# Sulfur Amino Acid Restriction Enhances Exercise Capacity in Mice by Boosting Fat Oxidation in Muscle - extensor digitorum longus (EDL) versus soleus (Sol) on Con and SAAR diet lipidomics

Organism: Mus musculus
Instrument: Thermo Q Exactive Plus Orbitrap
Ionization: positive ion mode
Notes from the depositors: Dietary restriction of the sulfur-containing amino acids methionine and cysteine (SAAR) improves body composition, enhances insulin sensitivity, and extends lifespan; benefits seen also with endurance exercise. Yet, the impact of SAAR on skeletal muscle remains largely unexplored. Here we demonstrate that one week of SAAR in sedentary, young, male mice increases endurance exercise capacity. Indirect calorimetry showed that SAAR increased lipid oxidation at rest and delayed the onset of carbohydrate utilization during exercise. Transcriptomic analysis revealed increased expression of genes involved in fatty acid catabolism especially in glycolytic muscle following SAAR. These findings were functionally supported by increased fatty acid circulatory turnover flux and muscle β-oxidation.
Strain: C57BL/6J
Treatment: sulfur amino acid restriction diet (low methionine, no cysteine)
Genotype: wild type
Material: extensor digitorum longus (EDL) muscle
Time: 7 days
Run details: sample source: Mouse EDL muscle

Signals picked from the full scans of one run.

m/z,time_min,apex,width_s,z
819.510,5.63,3.0e6,8,2
841.523,5.65,2.6e6,8,2
674.359,5.98,3.6e6,18,1
600.323,6.00,5.4e6,18,1
436.290,6.16,3.4e6,49,1
313.179,6.21,6.1e6,18,1
331.190,6.21,2.9e6,22,-
614.338,6.35,4.3e6,15,1
302.196,6.35,3.6e6,13,1
540.301,6.37,9.0e6,14,1
288.289,6.37,9.0e6,13,1
522.327,6.40,3.4e6,14,1
466.264,6.42,1.6e7,14,1
548.342,6.42,3.6e6,15,1
436.269,6.42,2.6e6,12,1
670.364,6.42,2.6e6,29,1
672.380,6.44,3.1e6,18,1
347.184,6.47,8.0e6,14,1
304.299,6.47,3.2e6,10,1
392.227,6.51,2.3e7,11,1
448.290,6.51,7.8e6,10,1
474.306,6.51,5.5e6,10,1
598.343,6.51,5.2e6,18,1
343.295,6.51,4.6e6,8,1
462.306,6.51,3.2e6,42,1
316.320,6.51,2.9e6,8,-
896.468,6.51,2.8e6,10,1
584.327,6.53,1.3e7,19,1
822.432,6.53,8.0e6,10,1
315.158,6.53,7.0e6,8,1
450.269,6.53,5.2e6,26,1
420.258,6.53,4.6e6,30,1
372.310,6.53,2.8e6,8,-
748.395,6.56,2.2e7,10,1
596.327,6.56,4.2e6,28,1
556.296,6.56,3.8e6,14,1
376.232,6.56,3.4e6,28,-
566.353,6.56,2.6e6,28,-
586.343,6.56,2.6e6,12,1
510.290,6.58,2.6e7,11,1
